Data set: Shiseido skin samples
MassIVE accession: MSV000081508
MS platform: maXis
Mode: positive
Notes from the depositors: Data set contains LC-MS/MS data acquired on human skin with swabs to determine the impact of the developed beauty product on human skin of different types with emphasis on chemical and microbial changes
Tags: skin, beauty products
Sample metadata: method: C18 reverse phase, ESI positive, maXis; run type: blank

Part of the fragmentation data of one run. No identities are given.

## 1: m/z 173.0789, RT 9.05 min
ProductMz | intensity
130.058 | 14
135.914 | 2
150.958 | 14
173.081 | 100

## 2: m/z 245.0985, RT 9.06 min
ProductMz | intensity
116.952 | 12
116.971 | 12
139.120 | 11
161.973 | 6
177.085 | 7
186.008 | 8
201.977 | 9
203.029 | 12
245.099 | 100

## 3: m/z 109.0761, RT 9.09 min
ProductMz | intensity
94.818 | 4
109.076 | 100

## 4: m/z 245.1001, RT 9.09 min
ProductMz | intensity
179.974 | 7
184.894 | 13
185.007 | 2
186.985 | 11
220.946 | 9
233.291 | 4
243.124 | 11
245.101 | 100

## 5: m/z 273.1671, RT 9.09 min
ProductMz | intensity
106.085 | 13
140.144 | 9
254.213 | 16
271.149 | 7
271.211 | 6
273.166 | 100

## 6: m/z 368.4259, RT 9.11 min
ProductMz | intensity
140.977 | 11
158.007 | 9
158.963 | 10
182.045 | 10
184.886 | 7
216.182 | 2
249.177 | 9
301.204 | 9
301.964 | 8
308.995 | 2
325.326 | 10
368.423 | 100

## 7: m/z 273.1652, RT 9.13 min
ProductMz | intensity
107.067 | 25
139.139 | 64
175.886 | 77
213.104 | 79
213.179 | 98
215.094 | 74
222.989 | 22
226.224 | 100
237.154 | 71
244.174 | 28

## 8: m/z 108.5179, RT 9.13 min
ProductMz | intensity
107.968 | 98
108.055 | 100

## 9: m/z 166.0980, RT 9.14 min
ProductMz | intensity
107.061 | 62
107.070 | 78
125.059 | 50
133.960 | 34
137.074 | 100
143.962 | 65
149.071 | 65

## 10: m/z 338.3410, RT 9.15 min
ProductMz | intensity
82.941 | 4
102.039 | 3
117.091 | 14
135.126 | 9
197.054 | 6
214.972 | 15
240.240 | 5
241.108 | 9
269.003 | 10
278.218 | 14
294.117 | 9
305.124 | 11
310.190 | 9
321.310 | 18
336.283 | 11
338.343 | 100

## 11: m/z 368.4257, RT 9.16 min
ProductMz | intensity
123.039 | 10
123.114 | 5
179.903 | 6
199.081 | 8
224.054 | 4
237.150 | 7
256.950 | 7
262.870 | 3
366.137 | 7
366.378 | 7
368.423 | 100

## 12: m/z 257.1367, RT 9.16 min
ProductMz | intensity
90.976 | 30
117.956 | 8
151.095 | 15
156.140 | 3
191.027 | 13
193.996 | 8
213.156 | 3
215.255 | 6
235.894 | 8
239.148 | 40
239.234 | 9
241.043 | 5
257.134 | 100

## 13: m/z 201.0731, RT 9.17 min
ProductMz | intensity
144.963 | 11
155.131 | 11
156.982 | 10
178.029 | 11
201.072 | 100

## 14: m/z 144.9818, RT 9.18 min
ProductMz | intensity
103.954 | 29
121.966 | 94
122.130 | 8
131.962 | 14
144.986 | 100

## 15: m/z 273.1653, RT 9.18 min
ProductMz | intensity
107.965 | 13
127.961 | 14
131.067 | 17
139.143 | 22
158.097 | 12
243.127 | 14
254.270 | 17
271.142 | 15
273.167 | 100

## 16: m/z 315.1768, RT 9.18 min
ProductMz | intensity
135.120 | 16
149.058 | 14
195.877 | 11
247.056 | 6
269.128 | 11
272.025 | 3
313.005 | 9
313.170 | 7
313.215 | 7
313.235 | 9
315.177 | 100

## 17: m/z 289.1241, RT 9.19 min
ProductMz | intensity
191.080 | 84
202.129 | 69
218.921 | 99
219.877 | 84
240.919 | 99
242.141 | 97
265.879 | 70
270.326 | 23
274.120 | 87
287.110 | 65
287.223 | 100

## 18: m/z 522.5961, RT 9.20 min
ProductMz | intensity
158.966 | 14
189.067 | 11
190.895 | 15
195.095 | 8
268.294 | 6
270.313 | 7
298.343 | 6
300.890 | 7
383.274 | 7
394.320 | 9
447.338 | 7
459.252 | 7
463.001 | 7
478.418 | 10
505.436 | 7
520.339 | 7
520.552 | 8
522.596 | 100

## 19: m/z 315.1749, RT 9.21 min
ProductMz | intensity
80.946 | 10
254.258 | 12
272.968 | 11
275.066 | 12
296.044 | 13
313.163 | 16
313.194 | 20
315.175 | 100

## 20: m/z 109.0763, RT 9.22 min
ProductMz | intensity
98.513 | 38
109.074 | 100

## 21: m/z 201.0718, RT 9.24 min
ProductMz | intensity
107.052 | 16
143.967 | 10
178.997 | 14
179.983 | 15
182.081 | 11
187.958 | 7
201.072 | 100

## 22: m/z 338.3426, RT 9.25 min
ProductMz | intensity
144.978 | 16
151.097 | 8
167.140 | 17
236.227 | 3
281.210 | 14
285.131 | 14
295.007 | 7
302.350 | 8
303.311 | 18
318.986 | 7
321.318 | 9
336.268 | 12
338.340 | 100

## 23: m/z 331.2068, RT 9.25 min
ProductMz | intensity
107.967 | 43
128.966 | 15
176.986 | 4
178.853 | 21
198.055 | 21
213.145 | 22
228.852 | 13
230.976 | 12
251.852 | 6
253.009 | 4
261.124 | 15
262.937 | 17
295.226 | 12
303.841 | 14
315.250 | 12
329.196 | 71
329.227 | 29
331.206 | 100

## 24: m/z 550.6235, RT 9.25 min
ProductMz | intensity
173.105 | 9
200.067 | 11
203.176 | 9
258.119 | 7
281.302 | 8
285.303 | 7
298.348 | 14
299.074 | 6
299.340 | 7
318.794 | 9
336.068 | 6
367.862 | 10
389.916 | 6
484.875 | 6
527.987 | 11
548.354 | 6
548.490 | 7
550.629 | 100

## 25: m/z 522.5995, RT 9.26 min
ProductMz | intensity
139.110 | 10
167.116 | 9
214.010 | 6
242.192 | 11
290.828 | 10
298.348 | 10
308.814 | 8
343.841 | 12
355.983 | 8
365.178 | 5
384.975 | 11
388.112 | 9
426.408 | 7
457.061 | 6
498.480 | 10
503.452 | 7
505.467 | 8
522.597 | 100

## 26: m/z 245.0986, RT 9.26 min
ProductMz | intensity
161.966 | 6
179.976 | 10
184.985 | 9
191.094 | 7
214.001 | 12
243.157 | 8
245.100 | 100

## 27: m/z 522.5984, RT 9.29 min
ProductMz | intensity
116.991 | 7
184.002 | 6
190.901 | 10
208.911 | 6
270.330 | 6
290.841 | 7
298.340 | 7
327.015 | 7
351.238 | 6
352.896 | 7
356.004 | 6
360.788 | 6
373.038 | 10
373.083 | 8
389.290 | 6
391.202 | 5
431.236 | 6
522.597 | 100

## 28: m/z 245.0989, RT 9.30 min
ProductMz | intensity
107.969 | 25
158.966 | 15
163.964 | 18
168.001 | 12
173.132 | 13
179.977 | 17
201.972 | 11
203.012 | 22
226.174 | 4
245.096 | 100

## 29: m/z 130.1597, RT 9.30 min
ProductMz | intensity
115.965 | 9
130.159 | 100

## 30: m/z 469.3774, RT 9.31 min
ProductMz | intensity
125.980 | 5
132.986 | 4
164.044 | 4
188.915 | 4
267.195 | 5
277.948 | 4
285.038 | 4
287.173 | 8
308.056 | 3
330.113 | 4
370.808 | 3
405.242 | 3
433.340 | 3
435.325 | 4
446.973 | 4
467.359 | 11
467.408 | 6
469.379 | 100

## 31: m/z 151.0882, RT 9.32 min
ProductMz | intensity
109.078 | 58
110.073 | 20
111.102 | 13
151.085 | 100

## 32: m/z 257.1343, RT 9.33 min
ProductMz | intensity
97.104 | 21
103.110 | 3
153.937 | 13
177.103 | 21
189.051 | 12
215.122 | 9
216.145 | 21
230.000 | 3
233.000 | 15
239.152 | 35
241.889 | 13
257.133 | 100

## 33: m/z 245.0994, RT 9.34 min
ProductMz | intensity
142.934 | 15
161.968 | 19
184.887 | 15
202.092 | 16
202.128 | 11
206.004 | 10
245.100 | 100

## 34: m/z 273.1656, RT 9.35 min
ProductMz | intensity
137.129 | 12
187.131 | 3
193.106 | 10
271.192 | 8
271.312 | 9
273.168 | 100

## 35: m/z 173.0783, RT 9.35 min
ProductMz | intensity
128.002 | 12
173.077 | 100

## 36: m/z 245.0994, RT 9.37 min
ProductMz | intensity
107.975 | 13
116.974 | 14
124.085 | 7
155.994 | 13
179.980 | 8
184.983 | 5
185.773 | 4
202.972 | 8
203.114 | 16
203.965 | 12
226.134 | 13
229.143 | 8
243.171 | 5
245.099 | 100

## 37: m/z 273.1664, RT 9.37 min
ProductMz | intensity
99.080 | 10
114.083 | 4
163.107 | 12
232.074 | 7
242.131 | 14
243.119 | 13
249.962 | 6
271.150 | 8
273.169 | 100

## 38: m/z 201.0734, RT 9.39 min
ProductMz | intensity
96.071 | 29
115.979 | 17
166.988 | 18
201.070 | 100

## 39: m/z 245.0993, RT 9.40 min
ProductMz | intensity
107.967 | 5
109.843 | 1
140.999 | 5
184.985 | 6
202.999 | 4
234.058 | 1
245.101 | 100

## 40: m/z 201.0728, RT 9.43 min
ProductMz | intensity
95.085 | 20
114.956 | 17
129.069 | 25
132.981 | 3
159.969 | 19
163.099 | 18
201.076 | 100

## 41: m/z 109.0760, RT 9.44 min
ProductMz | intensity
109.076 | 100

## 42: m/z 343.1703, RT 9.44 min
ProductMz | intensity
143.109 | 18
175.954 | 34
178.902 | 14
217.077 | 18
239.170 | 23
255.118 | 18
258.850 | 18
271.148 | 18
279.905 | 18
282.274 | 19
287.171 | 9
303.127 | 13
327.194 | 45
328.187 | 15
341.201 | 18
341.265 | 100
343.172 | 37

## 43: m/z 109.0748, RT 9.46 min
ProductMz | intensity
108.083 | 22
109.078 | 100

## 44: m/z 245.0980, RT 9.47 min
ProductMz | intensity
152.112 | 24
161.971 | 26
174.008 | 13
176.002 | 24
177.001 | 14
179.977 | 34
180.002 | 18
184.986 | 16
194.039 | 7
197.982 | 19
198.980 | 5
204.094 | 17
211.180 | 16
243.117 | 16
245.099 | 100

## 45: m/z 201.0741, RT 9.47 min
ProductMz | intensity
179.024 | 11
201.072 | 100

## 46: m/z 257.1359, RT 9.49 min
ProductMz | intensity
107.069 | 16
182.892 | 8
190.962 | 11
234.026 | 11
239.152 | 16
240.265 | 12
240.994 | 15
257.136 | 100

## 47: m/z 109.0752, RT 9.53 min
ProductMz | intensity
108.317 | 13
109.075 | 100

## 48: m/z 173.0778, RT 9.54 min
ProductMz | intensity
130.057 | 9
155.997 | 19
173.078 | 100

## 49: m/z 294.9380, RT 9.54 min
ProductMz | intensity
90.976 | 100
115.112 | 50
117.097 | 47
156.204 | 8
158.957 | 40
160.868 | 9
213.936 | 33
226.949 | 67
248.127 | 10
252.953 | 35
254.180 | 24
277.197 | 30
293.187 | 37

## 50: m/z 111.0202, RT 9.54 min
ProductMz | intensity
100.936 | 100

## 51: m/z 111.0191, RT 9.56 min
ProductMz | intensity
100.052 | 100

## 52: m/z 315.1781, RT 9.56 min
ProductMz | intensity
80.948 | 9
146.130 | 3
148.084 | 16
158.963 | 3
212.064 | 4
226.902 | 16
230.934 | 7
236.903 | 10
272.942 | 9
273.981 | 6
278.141 | 14
301.208 | 8
313.145 | 10
313.169 | 12
313.202 | 16
313.302 | 4
313.362 | 8
315.174 | 100

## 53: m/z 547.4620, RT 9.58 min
ProductMz | intensity
98.071 | 18
101.073 | 100
178.100 | 11
226.958 | 13
316.134 | 5
332.874 | 8
333.006 | 9
343.216 | 12
376.871 | 3
377.873 | 11
392.106 | 9
483.393 | 10
486.976 | 18
487.138 | 3
536.992 | 3
545.331 | 12
545.403 | 15
545.450 | 10

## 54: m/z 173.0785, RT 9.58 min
ProductMz | intensity
172.005 | 14
172.113 | 15
173.082 | 100

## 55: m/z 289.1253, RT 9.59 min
ProductMz | intensity
90.977 | 24
133.971 | 17
160.122 | 31
242.845 | 17
255.053 | 20
270.093 | 19
287.103 | 26
287.139 | 25
289.127 | 100

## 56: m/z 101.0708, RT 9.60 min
ProductMz | intensity
100.075 | 9
100.112 | 13
101.072 | 100
101.098 | 13

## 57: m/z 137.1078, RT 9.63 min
ProductMz | intensity
95.951 | 52
137.107 | 100

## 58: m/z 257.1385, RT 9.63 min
ProductMz | intensity
90.983 | 36
145.011 | 66
177.113 | 59
183.085 | 42
203.082 | 37
215.086 | 35
239.150 | 100
242.102 | 15
242.128 | 30

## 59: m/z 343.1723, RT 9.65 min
ProductMz | intensity
89.059 | 19
123.081 | 23
148.942 | 10
175.038 | 24
295.203 | 18
319.090 | 21
325.215 | 16
327.194 | 48
341.262 | 100

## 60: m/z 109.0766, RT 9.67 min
ProductMz | intensity
109.074 | 100

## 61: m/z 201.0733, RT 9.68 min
ProductMz | intensity
158.963 | 12
159.989 | 14
188.091 | 11
201.075 | 100

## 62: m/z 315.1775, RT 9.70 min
ProductMz | intensity
183.096 | 10
215.088 | 9
228.993 | 10
250.964 | 9
278.019 | 15
294.889 | 15
299.165 | 11
313.131 | 9
313.160 | 24
313.234 | 12
315.181 | 100

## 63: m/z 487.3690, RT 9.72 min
ProductMz | intensity
170.026 | 39
176.028 | 49
183.215 | 9
195.004 | 40
216.922 | 29
305.165 | 100
306.163 | 41
323.164 | 39
370.976 | 42
401.018 | 40
421.245 | 34
469.415 | 25
484.399 | 40
485.236 | 30

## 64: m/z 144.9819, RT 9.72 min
ProductMz | intensity
103.962 | 15
121.966 | 100
144.981 | 54

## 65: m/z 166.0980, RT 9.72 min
ProductMz | intensity
107.968 | 21
125.084 | 26
139.122 | 20
149.077 | 16
166.094 | 100

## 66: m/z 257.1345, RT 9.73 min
ProductMz | intensity
90.973 | 17
172.949 | 9
178.843 | 10
211.099 | 9
239.147 | 11
257.134 | 100

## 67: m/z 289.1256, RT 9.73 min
ProductMz | intensity
80.956 | 100
184.985 | 95
247.163 | 16
272.176 | 82
287.106 | 50
287.142 | 85

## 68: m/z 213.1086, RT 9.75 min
ProductMz | intensity
135.925 | 15
152.942 | 9
166.063 | 14
169.955 | 12
170.939 | 14
173.107 | 11
204.018 | 12
213.108 | 100

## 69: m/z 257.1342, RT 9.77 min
ProductMz | intensity
90.978 | 44
106.037 | 8
133.091 | 13
190.968 | 11
194.123 | 13
197.222 | 9
202.047 | 9
218.145 | 9
239.150 | 37
240.144 | 9
242.123 | 9
257.136 | 100

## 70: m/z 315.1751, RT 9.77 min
ProductMz | intensity
134.082 | 76
141.089 | 69
200.863 | 85
245.063 | 72
257.123 | 90
283.110 | 53
289.037 | 55
290.185 | 73
313.138 | 78
313.164 | 100
313.223 | 64

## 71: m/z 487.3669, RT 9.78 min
ProductMz | intensity
90.975 | 10
122.966 | 8
200.993 | 8
202.989 | 8
216.946 | 10
218.922 | 8
238.224 | 7
305.163 | 19
352.997 | 7
357.133 | 9
372.982 | 8
374.009 | 6
421.329 | 10
484.405 | 7
485.109 | 6
485.228 | 7
485.379 | 8
487.366 | 100

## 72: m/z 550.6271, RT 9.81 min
ProductMz | intensity
212.160 | 7
217.925 | 10
223.063 | 9
226.953 | 7
229.922 | 7
242.850 | 8
298.041 | 7
299.343 | 8
318.948 | 8
335.173 | 6
356.968 | 7
372.226 | 8
382.925 | 6
485.107 | 6
498.184 | 7
530.959 | 7
542.337 | 9
550.620 | 100

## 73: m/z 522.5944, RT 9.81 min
ProductMz | intensity
99.079 | 9
183.206 | 9
190.905 | 6
193.093 | 10
226.950 | 7
253.246 | 7
270.312 | 10
298.347 | 7
303.188 | 9
371.161 | 7
388.862 | 7
405.834 | 9
408.924 | 8
456.931 | 5
457.286 | 5
501.219 | 6
520.500 | 7
522.594 | 100

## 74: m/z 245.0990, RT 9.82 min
ProductMz | intensity
107.968 | 13
178.970 | 5
185.026 | 19
202.992 | 17
245.099 | 100
